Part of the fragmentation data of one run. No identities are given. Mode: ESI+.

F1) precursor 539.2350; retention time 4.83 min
high [30-100%]:
117.0575 173.1012 479.2046
mid [5-30%]:
131.0749 135.0832 145.1004 251.1793 465.1903 480.2071 504.7836

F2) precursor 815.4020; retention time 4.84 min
high [30-100%]:
117.0583 135.0843 173.0978
mid [5-30%]:
107.0535 131.0727 145.0673 161.1014 174.1049 191.1061 247.1343

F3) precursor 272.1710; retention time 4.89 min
high [30-100%]:
156.0852 157.0926 170.1013 171.1079 172.1129
mid [5-30%]:
115.0569 184.1140 226.1658
low [0-5%]:
128.0641 141.0739

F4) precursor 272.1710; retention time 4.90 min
high [30-100%]:
156.0841 157.0922 170.1001 171.1076 172.1128
mid [5-30%]:
128.0631 155.0853 158.0982 169.0985 184.1162

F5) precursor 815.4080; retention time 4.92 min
high [30-100%]:
117.0571 131.0735 135.0836 173.1006
mid [5-30%]:
107.0522 145.0677 161.0996 191.1126 233.1226 251.1245

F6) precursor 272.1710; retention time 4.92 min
high [30-100%]:
156.0873 157.0916 170.1016 171.1089 172.1138
mid [5-30%]:
129.0742 184.1143 226.1660 272.1677
low [0-5%]:
115.0550

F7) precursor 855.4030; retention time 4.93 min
high [30-100%]:
855.4005

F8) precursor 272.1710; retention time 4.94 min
high [30-100%]:
156.0836 157.0912 170.1012 171.1086 172.1169
mid [5-30%]:
124.0752 127.0528 129.0743 153.0785 173.1165

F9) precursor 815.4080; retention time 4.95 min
high [30-100%]:
117.0571 131.0738 135.0843 173.1017
mid [5-30%]:
107.0534 161.0978 191.1118 233.1163 247.1361 305.1588

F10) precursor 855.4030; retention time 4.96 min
high [30-100%]:
855.4010

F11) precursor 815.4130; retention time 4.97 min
high [30-100%]:
117.0597 131.0735 135.0854 173.1007
mid [5-30%]:
107.0533 145.0657 147.0867 191.1137 247.1373 531.2715

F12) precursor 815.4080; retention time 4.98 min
high [30-100%]:
117.0581 131.0720 135.0832 173.1001
mid [5-30%]:
107.0532 133.0696 147.0817 191.1110 259.0745 305.1602

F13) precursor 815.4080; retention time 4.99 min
high [30-100%]:
117.0589 131.0733 135.0837 173.1008
mid [5-30%]:
107.0525 129.0722 145.1076 161.1003 191.1090 305.1564

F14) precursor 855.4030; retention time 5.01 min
high [30-100%]:
855.4045
low [0-5%]:
124.0820 209.1213 290.1478 520.1212 781.3602 782.3967 795.3591 795.3992 796.3812

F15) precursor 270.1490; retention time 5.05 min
high [30-100%]:
79.0574 103.0581 106.0685 107.0522 120.0816 122.0990 156.0844 158.1012
mid [5-30%]:
107.0789 224.1450

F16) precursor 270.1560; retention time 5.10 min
high [30-100%]:
77.0418 79.0559 103.0566 106.0685 120.0835 122.0994 134.1041
mid [5-30%]:
91.0558 107.0751 123.1034

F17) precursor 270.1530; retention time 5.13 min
high [30-100%]:
79.0567 91.0596 103.0572 106.0694 107.0528 107.0784 120.0849 122.0998 134.1001
mid [5-30%]:
77.0418

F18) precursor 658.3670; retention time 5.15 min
high [30-100%]:
658.3672
low [0-5%]:
95.0894 126.0657 214.1160 215.0812 215.1338 265.1462 337.2254 433.2695 485.7767

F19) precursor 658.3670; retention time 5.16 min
high [30-100%]:
658.3634
mid [5-30%]:
238.1317 287.1552 312.1353 313.1938 397.7209 403.7711 471.7594 507.2759 607.3340

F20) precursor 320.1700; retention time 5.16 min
high [30-100%]:
170.1001 171.1058
mid [5-30%]:
156.0847 157.0915 168.0878 172.1139 183.1081 184.1166 228.1062 259.1400

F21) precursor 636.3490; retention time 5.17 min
high [30-100%]:
105.0721 200.1131 231.1203 243.1284 282.2858 383.2129 392.2298
mid [5-30%]:
186.1039 464.2778 545.7280

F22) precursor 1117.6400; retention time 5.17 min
high [30-100%]:
1117.6436
low [0-5%]:
331.1894 355.6976 375.2012 463.2772 708.9748

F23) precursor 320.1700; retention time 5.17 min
high [30-100%]:
170.1002 171.1074
mid [5-30%]:
91.0570 103.0573 156.0848 157.0923 172.1141 183.1074 184.1180 228.1025

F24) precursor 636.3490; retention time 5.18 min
high [30-100%]:
636.3576
mid [5-30%]:
112.0595 184.1186 271.1560 302.1273 359.2076 392.2299 524.2516 596.3409 611.3648

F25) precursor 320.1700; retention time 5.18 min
high [30-100%]:
170.1004 171.1070
mid [5-30%]:
155.0856 156.0842 157.0910 172.1148 182.1004 183.1068 184.1151 228.1054

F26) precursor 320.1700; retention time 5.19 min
high [30-100%]:
170.1006 171.1076
mid [5-30%]:
79.0575 91.0579 103.0572 156.0844 157.0927 172.1157 184.1153 228.1075

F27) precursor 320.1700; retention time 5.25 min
high [30-100%]:
170.1001 171.1076
mid [5-30%]:
91.0576 103.0573 156.0855 157.0914 172.1144 182.1011 184.1157 228.1048

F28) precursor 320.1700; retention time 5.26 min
high [30-100%]:
170.1001 171.1072
mid [5-30%]:
91.0568 103.0568 156.0839 157.0926 172.1142 182.0982 184.1149 228.1088

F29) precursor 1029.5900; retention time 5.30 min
high [30-100%]:
1029.5890
low [0-5%]:
595.3429

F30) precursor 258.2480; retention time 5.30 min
high [30-100%]:
72.0463 212.2364 230.2509 240.2348
mid [5-30%]:
71.0879 85.1047 140.0480 230.2708 237.7693 241.2302

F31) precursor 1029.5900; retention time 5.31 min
high [30-100%]:
1029.5890
low [0-5%]:
1029.7307

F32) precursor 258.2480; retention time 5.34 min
high [30-100%]:
72.0471 212.2392 230.2514 240.2423
mid [5-30%]:
71.0869 72.0915 115.0070 188.1142 200.9295 225.9174

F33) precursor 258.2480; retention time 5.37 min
high [30-100%]:
72.0477 140.0529 230.2508 240.2324
mid [5-30%]:
57.0703 85.1054 176.9308 185.0867 204.1425 212.2428

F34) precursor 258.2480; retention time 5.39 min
high [30-100%]:
72.0466 212.2416 230.2548 240.2294
mid [5-30%]:
62.0621 71.0871 107.0560 119.0883 150.9220 180.9035

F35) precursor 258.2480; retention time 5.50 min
high [30-100%]:
72.0459 230.2460 240.2343
mid [5-30%]:
71.0892 116.0651 166.0846 198.9360 212.2372 227.1482 231.2583

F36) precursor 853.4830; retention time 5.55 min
high [30-100%]:
853.4811
low [0-5%]:
199.0997 243.1222 271.1530 287.1508 331.1790 419.2309 435.2277 507.2848 523.2841

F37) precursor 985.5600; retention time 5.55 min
high [30-100%]:
985.5610

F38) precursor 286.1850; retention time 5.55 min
high [30-100%]:
170.1005 171.1076
mid [5-30%]:
156.0852 157.0924 172.1143 184.1168
low [0-5%]:
128.0660 129.0716 169.0914 240.1816

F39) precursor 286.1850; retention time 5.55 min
high [30-100%]:
170.0999 171.1073
mid [5-30%]:
156.0855 157.0907 172.1135 184.1157
low [0-5%]:
185.1200 196.1155 198.1322 240.1802

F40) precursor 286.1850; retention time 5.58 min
high [30-100%]:
156.0845 170.1000 171.1070
mid [5-30%]:
157.0914 172.1130 184.1158
low [0-5%]:
128.0650 155.0852 196.1157 197.1220

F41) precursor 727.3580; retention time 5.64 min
high [30-100%]:
117.0579 135.0838 173.0998
mid [5-30%]:
107.0519 136.0880 147.0853 174.1043 191.1097 457.2455
low [0-5%]:
325.1857

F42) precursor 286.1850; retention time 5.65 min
high [30-100%]:
156.0849 170.1003 171.1079
mid [5-30%]:
157.0916 172.1148 184.1150
low [0-5%]:
128.0663 155.0877 196.1160

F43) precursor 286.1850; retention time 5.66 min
high [30-100%]:
170.1005 171.1077
mid [5-30%]:
128.0664 156.0851 157.0915 172.1152 184.1163
low [0-5%]:
155.0888 169.0932 240.1781

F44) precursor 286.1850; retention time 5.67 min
high [30-100%]:
156.0852 170.1008 171.1076
mid [5-30%]:
157.0895 172.1146 184.1169 185.1176 240.1783
low [0-5%]:
155.0893 196.1161

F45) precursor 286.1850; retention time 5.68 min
high [30-100%]:
156.0853 170.1002 171.1074
mid [5-30%]:
154.0638 157.0928 172.1141 184.1177 185.1215
low [0-5%]:
197.1230 198.1357

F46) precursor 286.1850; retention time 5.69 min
high [30-100%]:
156.0837 170.1002 171.1075
mid [5-30%]:
128.0659 129.0726 157.0924 172.1140 184.1157
low [0-5%]:
196.1155 286.1811

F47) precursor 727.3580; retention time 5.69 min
high [30-100%]:
117.0576 135.0839 173.1006
mid [5-30%]:
105.0711 107.0528 133.0680 145.0685 191.1118 457.2488 458.2457

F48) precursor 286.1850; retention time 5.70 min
high [30-100%]:
170.0999 171.1078
mid [5-30%]:
156.0839 157.0905 172.1091 182.0999 184.1150
low [0-5%]:
151.0540 198.1328 240.1792

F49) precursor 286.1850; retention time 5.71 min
high [30-100%]:
156.0848 157.0921 170.1006 171.1073
mid [5-30%]:
128.0635 169.0929 172.1128 184.1174 196.1154 197.1291

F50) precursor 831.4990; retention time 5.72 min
high [30-100%]:
105.0727 225.1328
mid [5-30%]:
89.0616 106.0777 121.0679 131.0859 133.0895 147.0831 149.0964 226.1343

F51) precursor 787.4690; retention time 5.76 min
high [30-100%]:
105.0725
mid [5-30%]:
89.0637 103.0570 106.0769 121.0678 133.0900 147.0846 184.0782 225.1312 226.1391

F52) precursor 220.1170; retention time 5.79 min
high [30-100%]:
115.0573 128.0653 143.0766
mid [5-30%]:
92.0529 93.0586 116.0633 144.0806 202.0813 204.0854 218.1009

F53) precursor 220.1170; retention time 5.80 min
high [30-100%]:
92.0524 115.0574 128.0656 143.0765
mid [5-30%]:
116.0637 129.0676 142.0685 202.0817 204.0857 218.1016

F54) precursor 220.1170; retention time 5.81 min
high [30-100%]:
115.0574 128.0656 143.0764
mid [5-30%]:
92.0524 116.0634 129.0693 144.0786 202.0811 204.0865 218.0993

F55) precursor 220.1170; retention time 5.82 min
high [30-100%]:
115.0575 128.0655 143.0768
mid [5-30%]:
92.0525 93.0599 116.0636 144.0805 202.0836 204.0859 218.1026

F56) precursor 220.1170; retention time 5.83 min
high [30-100%]:
115.0575 128.0654 143.0763
mid [5-30%]:
92.0527 93.0585 116.0628 129.0679 142.0687 202.0828 204.0863

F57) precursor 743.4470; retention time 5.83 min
high [30-100%]:
105.0733
mid [5-30%]:
87.0483 89.0626 103.0591 121.0683 133.0913 147.0835 149.0982 225.1323
low [0-5%]:
129.0759

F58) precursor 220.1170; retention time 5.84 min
high [30-100%]:
115.0572 128.0654 143.0767
mid [5-30%]:
92.0524 116.0631 129.0664 142.0704 202.0827 204.0854 218.1009

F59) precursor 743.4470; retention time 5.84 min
high [30-100%]:
105.0733 225.1304
mid [5-30%]:
89.0622 103.0570 121.0679 133.0888 147.0870
low [0-5%]:
106.0765 149.0937 226.1407

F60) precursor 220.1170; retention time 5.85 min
high [30-100%]:
92.0527 115.0571 128.0653 143.0762
mid [5-30%]:
116.0627 127.0563 144.0781 202.0795 204.0845 217.0946

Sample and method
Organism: Bacillus velezensis
Instrument: Xevo G2 Q-Tof
Preparation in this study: Extracts from agar cultures analysed by LC-MS on a Xevo G2 Q-Tof, centroid data; three injections per sample.
Study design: Bacillus velezensis was grown alone and in co-culture with the pathogens Burkholderia glumae, Gaeumannomyces graminis and Rhizoctonia solani on LB or PDA. Extracts from monocultures, co-culture zones and interaction zones were compared with medium blanks to study metabolites produced during antagonism.
Treatment: monoculture (no co-culture partner)
Medium: LB
Project: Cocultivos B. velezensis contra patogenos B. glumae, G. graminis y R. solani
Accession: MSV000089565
